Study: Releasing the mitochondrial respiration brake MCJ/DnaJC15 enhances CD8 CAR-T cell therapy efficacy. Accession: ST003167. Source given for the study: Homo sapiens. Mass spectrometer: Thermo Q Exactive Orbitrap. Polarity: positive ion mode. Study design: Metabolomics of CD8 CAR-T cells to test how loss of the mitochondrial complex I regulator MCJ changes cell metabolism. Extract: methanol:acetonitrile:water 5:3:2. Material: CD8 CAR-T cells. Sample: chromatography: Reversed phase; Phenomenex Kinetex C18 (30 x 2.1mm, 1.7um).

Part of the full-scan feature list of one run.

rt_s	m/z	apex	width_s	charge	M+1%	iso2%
10	396.764	7.5e5	2	-	-	-
10	314.779	7.4e5	1	-	-	-
10	456.720	7.0e5	1	-	-	-
10	432.694	6.8e5	1	-	-	-
10	224.886	6.7e5	2	-	-	-
10	374.735	6.6e5	1	-	-	-
10	540.927	5.2e5	2	-	-	-
10	138.906	5.1e5	2	-	-	-
10	156.077	4.9e5	2	-	-	-
10	316.776	4.8e5	1	-	-	-
10	370.741	4.7e5	1	-	-	-
10	400.758	4.6e5	2	-	-	-
10	518.898	4.6e5	2	-	-	-
10	256.069	4.5e5	2	-	-	-
10	454.723	4.4e5	1	-	-	-
10	114.066	4.4e5	2	-	-	-
10	490.652	4.3e5	1	-	-	-
10	377.005	4.3e5	2	-	-	-
10	312.782	4.2e5	1	-	-	-
10	458.717	4.1e5	1	-	-	-
10	542.925	4.0e5	3	-	-	-
10	434.691	4.0e5	1	-	-	-
10	482.969	3.9e5	3	-	-	-
10	488.655	3.9e5	1	-	-	-
10	514.679	3.9e5	1	-	-	-
10	200.859	3.7e5	2	-	-	-
10	162.113	3.7e5	2	-	-	-
10	516.675	3.6e5	1	-	-	-
10	342.800	3.5e5	2	-	-	-
10	632.819	3.4e5	2	-	-	-
10	377.995	3.3e5	2	-	-	-
10	578.901	2.8e5	2	-	-	-
10	260.815	2.7e5	1	-	-	-
10	379.002	2.6e5	2	-	-	-
10	656.845	2.6e5	2	-	-	-
10	144.102	2.4e5	2	-	-	-
10	716.800	2.4e5	1	-	-	-
10	600.883	2.4e5	3	-	-	-
10	441.151	2.3e5	2	-	-	-
10	352.165	2.2e5	2	-	-	-
10	576.904	2.1e5	2	-	-	-
10	552.878	2.1e5	1	-	-	-
10	270.798	1.9e5	1	-	-	-
10	482.743	1.9e5	1	-	-	-
10	356.777	1.9e5	1	-	-	-
10	660.839	1.9e5	1	-	-	-
10	414.735	1.8e5	1	-	-	-
10	152.032	1.8e5	2	-	-	-
10	661.064	1.8e5	2	-	-	-
10	158.092	1.8e5	4	-	-	-
10	379.992	1.6e5	1	-	-	-
10	714.804	1.2e5	1	-	-	-
10	164.930	1.3e7	3	-	-	-
10	218.114	4.8e6	4	1	7	-
10	147.076	3.7e6	3	1	5	-
10	130.050	3.3e6	3	1	6	-
10	460.987	1.4e6	2	-	-	-
10	148.060	8.7e5	3	-	-	-
10	132.077	7.8e5	2	-	-	-
10	518.946	6.1e5	2	-	-	-
10	462.984	4.8e5	2	-	-	-
10	364.829	3.9e5	2	-	-	-
10	520.943	3.7e5	2	-	-	-
10	422.788	2.7e5	2	-	-	-
10	598.886	2.6e5	2	-	-	-
10	258.866	2.6e5	1	-	-	-
10	402.803	2.6e5	2	-	-	-
10	480.746	2.5e5	2	-	-	-
10	260.862	1.9e5	1	-	-	-
10	460.762	1.8e5	1	-	-	-
10	721.068	1.8e5	1	-	-	-
10	424.784	1.7e5	1	-	-	-
10	333.965	1.7e5	1	-	-	-
10	102.055	1.7e5	3	-	-	-
10	439.995	1.4e5	2	-	-	-
10	540.702	1.3e5	1	-	-	-
10	434.965	1.2e5	2	-	-	-
11	477.204	1.4e7	2	1	18	9
11	403.029	4.5e6	2	1	9	4
11	142.948	3.7e6	2	-	-	-
11	284.889	2.0e6	1	-	-	-
11	456.212	1.9e6	2	1	17	-
11	737.285	1.6e6	2	1	30	16
11	522.987	1.5e6	2	-	-	-
11	521.168	1.3e6	3	1	18	-
11	342.847	1.0e6	2	-	-	-
11	184.073	9.3e5	2	-	-	-
11	404.848	7.8e5	1	-	-	-
11	382.036	5.5e5	2	-	-	-
11	663.109	4.8e5	2	-	-	-
11	201.087	4.6e5	3	-	-	-
11	306.871	4.3e5	2	-	-	-
11	400.806	4.0e5	2	-	-	-
11	198.097	3.7e5	3	-	-	-
11	580.946	3.6e5	2	-	-	-
11	320.866	3.5e5	1	-	-	-
11	544.969	3.4e5	1	-	-	-
11	413.217	2.8e5	2	-	-	-
11	344.844	2.7e5	1	-	-	-
11	102.128	2.4e5	3	-	-	-
11	312.195	2.3e5	2	-	-	-
11	759.267	2.3e5	2	-	-	-
11	602.928	2.2e5	1	-	-	-
11	641.128	2.1e5	1	-	-	-
11	310.999	1.9e5	2	-	-	-
11	419.003	1.9e5	2	-	-	-
11	370.175	1.8e5	2	-	-	-
11	365.105	1.8e5	2	-	-	-
11	266.878	1.7e5	1	-	-	-
11	99.091	1.7e5	2	-	-	-
11	170.042	1.4e5	2	-	-	-
11	358.821	1.2e5	1	-	-	-
11	118.123	1.1e5	2	-	-	-
11	239.106	1.5e8	3	1	8	4
11	258.110	9.9e6	2	1	9	1
11	262.907	2.7e6	1	-	-	-
11	382.866	1.7e6	1	-	-	-
11	354.169	1.4e6	2	1	13	4
11	244.896	7.7e5	1	-	-	-
11	501.005	6.5e5	1	-	-	-
11	255.101	5.7e5	2	-	-	-
11	642.946	5.2e5	1	-	-	-
11	381.047	5.2e5	2	-	-	-
11	323.011	4.6e5	2	-	-	-
11	502.824	3.9e5	1	-	-	-
11	385.175	3.4e5	2	-	-	-
11	124.937	2.3e5	3	-	-	-
11	350.984	2.1e5	1	-	-	-
11	359.065	1.5e5	1	-	-	-
11	414.803	1.2e5	1	-	-	-
11	290.803	1.1e5	1	-	-	-
11	284.164	1.4e6	2	1	10	5
11	412.984	5.3e5	1	-	-	-
11	293.025	4.8e5	2	-	-	-
11	240.925	3.3e5	2	-	-	-
11	392.821	2.8e5	2	-	-	-
11	237.091	2.5e5	2	-	-	-
11	360.883	1.4e5	1	-	-	-
11	467.217	1.2e5	1	-	-	-
12	272.862	3.4e5	2	-	-	-
12	391.002	3.3e5	2	-	-	-
12	427.095	2.3e5	2	-	-	-
12	313.889	1.9e5	3	-	-	-
12	180.087	1.6e5	3	-	-	-
12	375.030	1.2e5	2	-	-	-
12	370.839	3.8e5	3	-	-	-
12	229.118	3.2e5	2	-	-	-
12	347.156	1.4e5	2	-	-	-
12	120.966	1.3e5	4	-	-	-
12	291.907	1.0e6	7	-	-	-
12	250.880	2.7e5	5	-	-	-
13	118.086	2.5e6	2	1	5	-
13	348.857	8.4e5	4	-	-	-
13	265.112	6.8e5	3	-	-	-
13	146.118	4.2e5	2	-	-	-
13	144.048	2.2e5	2	-	-	-
13	445.826	1.4e5	3	-	-	-
13	252.918	1.3e5	5	-	-	-
13	416.872	1.3e5	4	-	-	-
13	140.011	1.3e5	10	-	-	-
13	446.834	1.2e5	3	-	-	-
13	430.862	1.2e5	4	-	-	-
13	150.056	3.0e6	1	1	11	-
13	168.066	2.4e6	1	-	-	-
13	348.070	2.3e6	1	1	9	-
13	98.984	1.8e6	4	-	-	-
13	664.116	1.8e6	1	1	25	-
13	293.098	1.1e6	4	1	10	-
13	193.930	1.0e6	15	-	-	-
13	158.118	8.9e5	1	-	-	-
13	332.562	7.8e5	1	-	-	-
13	268.891	5.0e5	5	-	-	-
13	229.907	4.7e5	11	-	-	-
13	112.050	4.2e5	1	-	-	-
13	211.941	4.2e5	14	-	-	-
13	332.933	3.7e5	12	-	-	-
13	217.130	3.6e5	1	-	-	-
13	151.058	3.3e5	1	-	-	-
13	136.062	2.9e5	2	-	-	-
13	542.068	2.8e5	1	-	-	-
13	418.193	2.2e5	2	-	-	-
13	189.087	2.2e5	2	-	-	-
13	389.884	2.2e5	5	-	-	-
13	262.128	2.1e5	1	-	-	-
13	275.935	1.8e5	12	-	-	-
13	122.060	1.6e5	2	-	-	-
13	122.071	1.6e5	3	-	-	-
13	223.064	1.5e5	22	-	-	-
13	332.885	1.3e5	5	-	-	-
13	206.891	1.2e5	5	-	-	-
13	280.139	1.2e5	1	-	-	-
13	102.128	1.4e7	1	1	7	-
13	123.055	5.7e6	1	1	6	-
13	308.091	4.5e6	2	1	11	3
13	150.058	4.2e6	2	1	8	-
13	133.032	1.5e6	1	-	-	-
13	204.123	8.9e5	1	-	-	-
13	104.053	6.4e5	1	-	-	-
13	200.103	5.7e5	1	-	-	-
13	349.055	3.0e5	2	-	-	-
